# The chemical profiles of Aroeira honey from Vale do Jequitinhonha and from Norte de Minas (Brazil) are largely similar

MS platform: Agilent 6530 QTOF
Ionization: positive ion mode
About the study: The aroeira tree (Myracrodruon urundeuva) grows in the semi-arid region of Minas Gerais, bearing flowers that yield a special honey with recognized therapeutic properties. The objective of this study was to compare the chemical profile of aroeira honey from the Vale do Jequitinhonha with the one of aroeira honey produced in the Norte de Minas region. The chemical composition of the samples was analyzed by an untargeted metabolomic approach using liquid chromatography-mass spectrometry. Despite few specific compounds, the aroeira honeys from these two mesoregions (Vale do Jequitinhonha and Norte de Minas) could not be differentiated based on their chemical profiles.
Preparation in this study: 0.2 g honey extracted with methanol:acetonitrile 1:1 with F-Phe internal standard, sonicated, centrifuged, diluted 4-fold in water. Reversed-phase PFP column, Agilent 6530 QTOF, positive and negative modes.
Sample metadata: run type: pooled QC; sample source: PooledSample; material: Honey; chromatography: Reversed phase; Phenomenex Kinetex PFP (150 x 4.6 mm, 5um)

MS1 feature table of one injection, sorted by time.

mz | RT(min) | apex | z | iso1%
161.059 | 11.78 | 1.7e3 | - | -
218.047 | 11.78 | 1.7e3 | - | -
143.061 | 11.78 | 1.5e3 | - | -
359.021 | 11.78 | 1.5e3 | - | -
108.054 | 11.78 | 1.5e3 | - | -
349.105 | 11.78 | 1.4e3 | - | -
685.358 | 11.78 | 1.3e3 | - | -
273.172 | 11.78 | 1.3e3 | - | -
248.958 | 11.78 | 1.3e3 | - | -
265.022 | 11.78 | 1.2e3 | - | -
245.078 | 11.78 | 1.2e3 | - | -
193.070 | 11.78 | 1.2e3 | - | -
250.037 | 11.79 | 4.7e3 | - | -
234.060 | 11.79 | 3.9e3 | - | -
262.235 | 11.79 | 3.5e3 | 1 | 24
249.040 | 11.79 | 2.5e3 | - | -
194.992 | 11.79 | 1.9e3 | - | -
221.027 | 11.79 | 1.7e3 | - | -
402.087 | 11.79 | 1.6e3 | - | -
105.043 | 11.79 | 1.4e3 | - | -
149.091 | 11.79 | 1.2e3 | - | -
123.042 | 11.79 | 1.1e3 | - | -
289.100 | 11.80 | 3.2e3 | - | -
246.205 | 11.80 | 3.2e3 | - | -
211.085 | 11.80 | 2.3e3 | - | -
111.042 | 11.80 | 2.3e3 | - | -
243.153 | 11.80 | 1.3e3 | - | -
142.120 | 11.80 | 1.3e3 | - | -
336.106 | 11.80 | 1.3e3 | - | -
307.106 | 11.80 | 1.2e3 | - | -
195.095 | 11.80 | 1.1e3 | - | -
313.120 | 11.80 | 1.1e3 | - | -
137.096 | 11.80 | 1.1e3 | - | -
283.084 | 11.81 | 4.8e3 | - | -
291.193 | 11.81 | 4.0e3 | 1 | 26
191.103 | 11.81 | 2.8e3 | - | -
253.101 | 11.81 | 1.9e3 | - | -
382.147 | 11.81 | 1.8e3 | - | -
153.128 | 11.81 | 1.7e3 | - | -
265.099 | 11.81 | 1.6e3 | - | -
305.067 | 11.81 | 1.4e3 | - | -
111.082 | 11.81 | 1.3e3 | - | -
283.111 | 11.81 | 1.2e3 | - | -
209.115 | 11.82 | 3.5e3 | - | -
181.119 | 11.82 | 3.4e3 | - | -
315.106 | 11.82 | 3.1e3 | - | -
210.148 | 11.82 | 1.5e3 | - | -
299.089 | 11.82 | 1.5e3 | - | -
299.057 | 11.82 | 1.3e3 | - | -
137.963 | 11.82 | 1.1e3 | - | -
316.115 | 11.83 | 3.1e3 | - | -
243.156 | 11.83 | 2.3e3 | - | -
163.110 | 11.83 | 2.0e3 | - | -
317.117 | 11.83 | 1.9e3 | - | -
201.121 | 11.83 | 1.7e3 | - | -
126.966 | 11.83 | 1.6e3 | - | -
270.115 | 11.83 | 1.4e3 | - | -
335.144 | 11.83 | 1.3e3 | - | -
352.102 | 11.83 | 1.3e3 | - | -
361.214 | 11.83 | 1.3e3 | - | -
454.198 | 11.83 | 1.2e3 | - | -
207.030 | 11.83 | 1.2e3 | - | -
271.113 | 11.83 | 1.2e3 | - | -
264.100 | 11.84 | 2.9e3 | - | -
428.228 | 11.84 | 2.9e3 | 2 | 38
353.152 | 11.84 | 1.7e3 | - | -
146.060 | 11.84 | 1.4e3 | - | -
477.821 | 11.84 | 1.2e3 | - | -
114.091 | 11.85 | 1.2e3 | - | -
349.182 | 11.85 | 1.2e3 | - | -
412.174 | 11.86 | 3.5e3 | - | -
132.100 | 11.86 | 2.3e3 | - | -
136.020 | 11.86 | 1.3e3 | - | -
581.276 | 11.87 | 4.8e3 | 1 | 25
232.131 | 11.87 | 4.2e3 | - | -
275.118 | 11.87 | 2.0e3 | - | -
151.074 | 11.87 | 1.6e3 | - | -
281.045 | 11.87 | 1.3e3 | - | -
576.322 | 11.87 | 1.1e3 | - | -
104.105 | 11.87 | 1.1e3 | - | -
223.127 | 11.87 | 1.1e3 | - | -
413.184 | 11.87 | 1.1e3 | - | -
421.074 | 11.88 | 1.4e3 | - | -
211.061 | 11.88 | 1.2e3 | - | -
210.089 | 11.88 | 1.1e3 | - | -
253.139 | 11.88 | 3.3e3 | - | -
304.132 | 11.88 | 3.1e3 | - | -
163.119 | 11.88 | 1.5e3 | - | -
365.111 | 11.89 | 2.8e3 | - | -
228.099 | 11.89 | 2.3e3 | - | -
405.105 | 11.89 | 2.0e3 | - | -
337.116 | 11.89 | 1.8e3 | - | -
331.103 | 11.89 | 1.7e3 | - | -
279.059 | 11.89 | 1.5e3 | - | -
293.128 | 11.90 | 4.4e3 | - | -
136.111 | 11.90 | 2.1e3 | - | -
279.062 | 11.90 | 1.7e3 | - | -
223.092 | 11.90 | 1.5e3 | - | -
294.127 | 11.90 | 1.4e3 | - | -
233.105 | 11.90 | 1.2e3 | - | -
